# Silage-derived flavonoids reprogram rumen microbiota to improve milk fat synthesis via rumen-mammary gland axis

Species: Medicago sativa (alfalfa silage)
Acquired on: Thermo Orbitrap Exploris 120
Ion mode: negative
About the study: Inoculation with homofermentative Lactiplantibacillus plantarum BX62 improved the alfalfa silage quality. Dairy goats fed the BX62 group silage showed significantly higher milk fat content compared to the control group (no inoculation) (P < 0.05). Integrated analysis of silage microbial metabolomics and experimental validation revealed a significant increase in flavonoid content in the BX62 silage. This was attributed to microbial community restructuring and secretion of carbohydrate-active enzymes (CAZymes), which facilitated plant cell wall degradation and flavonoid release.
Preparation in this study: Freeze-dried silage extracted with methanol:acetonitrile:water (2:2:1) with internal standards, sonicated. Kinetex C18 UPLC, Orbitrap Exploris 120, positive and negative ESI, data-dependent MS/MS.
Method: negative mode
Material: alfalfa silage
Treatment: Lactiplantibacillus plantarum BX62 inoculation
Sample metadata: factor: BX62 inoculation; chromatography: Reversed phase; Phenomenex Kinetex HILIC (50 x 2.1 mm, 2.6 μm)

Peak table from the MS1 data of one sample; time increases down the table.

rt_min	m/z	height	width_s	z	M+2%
3.04	261.1250	2.4e6	4	-	-
3.04	303.1337	2.2e6	4	-	-
3.04	320.1523	1.7e6	3	-	-
3.04	419.1692	1.2e6	5	-	-
3.04	813.2324	1.2e6	2	-	-
3.04	303.0498	2.6e6	3	-	-
3.04	401.1226	2.0e6	3	-	-
3.04	523.1436	1.7e6	2	-	-
3.04	539.1567	1.6e6	3	-	-
3.05	266.1022	7.1e6	4	1	-
3.05	155.0224	5.8e6	7	-	-
3.05	109.0290	5.6e6	7	-	-
3.05	237.1121	5.4e6	4	-	-
3.05	615.1874	5.3e6	3	1	-
3.05	135.0081	3.8e6	6	-	-
3.05	331.2113	3.3e6	9	-	-
3.05	294.1333	2.9e6	2	-	-
3.05	87.6922	2.7e6	2	-	-
3.05	225.1486	2.3e6	5	-	-
3.05	251.0551	1.9e6	4	-	-
3.05	264.1229	1.7e6	3	-	-
3.05	307.0917	1.3e6	3	-	-
3.05	579.1349	1.2e6	4	-	-
3.05	551.2228	1.1e6	2	-	-
3.05	561.2495	9.9e5	7	-	-
3.05	419.1329	7.0e6	3	1	-
3.05	255.1226	4.3e6	3	-	-
3.05	843.1586	3.3e6	5	1	-
3.05	509.0912	2.5e6	5	2	-
3.05	591.1237	2.1e6	3	-	-
3.05	494.1055	1.8e6	3	2	-
3.05	314.0659	1.7e6	3	-	-
3.05	411.1536	1.2e6	2	-	-
3.05	557.1840	1.0e6	3	-	-
3.06	261.1695	4.6e6	5	-	-
3.06	693.2760	3.7e6	3	1	-
3.06	311.0755	2.9e6	3	-	-
3.06	273.0393	2.0e6	3	-	-
3.06	394.1069	2.0e6	4	2	-
3.06	179.0343	1.1e6	8	-	-
3.07	257.0550	6.4e6	8	2	-
3.07	373.1388	4.1e6	3	1	-
3.07	253.1065	2.9e6	5	-	-
3.07	751.2945	2.7e6	4	1	-
3.07	307.0447	2.6e6	7	-	-
3.07	479.0998	2.1e6	4	2	-
3.07	805.2132	2.0e6	4	1	-
3.07	255.0396	1.2e6	8	-	-
3.07	491.1167	1.0e6	3	-	-
3.07	353.0862	5.6e6	8	1	-
3.07	759.2105	5.5e6	6	1	-
3.07	507.1486	5.0e6	6	2	-
3.07	383.0784	3.3e6	3	2	-
3.07	463.0865	2.9e6	3	-	-
3.07	524.2016	2.4e6	4	1	-
3.07	1015.3044	2.1e6	7	-	-
3.07	217.1436	1.8e6	2	-	-
3.07	401.1587	1.7e6	4	-	-
3.07	303.0879	1.4e6	4	-	-
3.07	431.1330	1.2e6	3	-	-
3.08	283.1539	6.9e6	4	1	-
3.08	494.0863	6.6e6	5	2	-
3.08	177.0549	5.0e6	3	-	-
3.08	359.0780	5.0e6	4	1	-
3.08	320.1159	4.3e6	4	-	-
3.08	338.1595	2.4e6	3	-	-
3.08	195.1381	2.4e6	4	-	-
3.08	195.1017	2.3e6	3	-	-
3.08	767.1642	2.2e6	4	1	-
3.08	241.1433	2.0e6	8	-	-
3.08	161.0237	1.2e6	8	-	-
3.08	357.1644	1.2e6	4	-	-
3.08	449.1256	1.0e6	3	-	-
3.08	185.1173	1.0e6	3	-	-
3.09	815.1620	1.7e6	3	-	-
3.09	464.2053	1.3e6	4	-	-
3.09	411.1313	5.0e6	4	1	-
3.09	891.3621	4.2e6	4	1	19
3.09	887.6871	2.4e6	3	-	-
3.09	329.1127	2.1e6	3	-	-
3.09	631.2372	2.1e6	5	-	-
3.09	591.1996	2.0e6	3	-	-
3.09	344.1699	1.9e6	6	-	-
3.09	378.1759	1.9e6	4	-	-
3.09	301.0704	1.9e6	4	-	-
3.09	447.1850	1.8e6	4	-	-
3.09	297.1695	1.8e6	3	-	-
3.09	237.0758	1.6e6	4	-	-
3.09	651.1902	1.3e6	4	-	-
3.09	259.1096	1.0e6	1	-	-
3.09	686.2232	9.9e5	5	-	-
3.10	679.2191	8.1e6	4	1	13
3.10	393.0480	4.2e6	4	-	-
3.10	373.1270	3.3e6	4	1	-
3.10	267.0862	3.2e6	3	-	-
3.10	317.1956	3.1e6	18	1	-
3.10	333.1905	2.7e6	4	-	-
3.10	244.1181	2.5e6	4	-	-
3.10	872.1800	1.8e6	3	2	-
3.10	179.1068	1.6e6	3	-	-
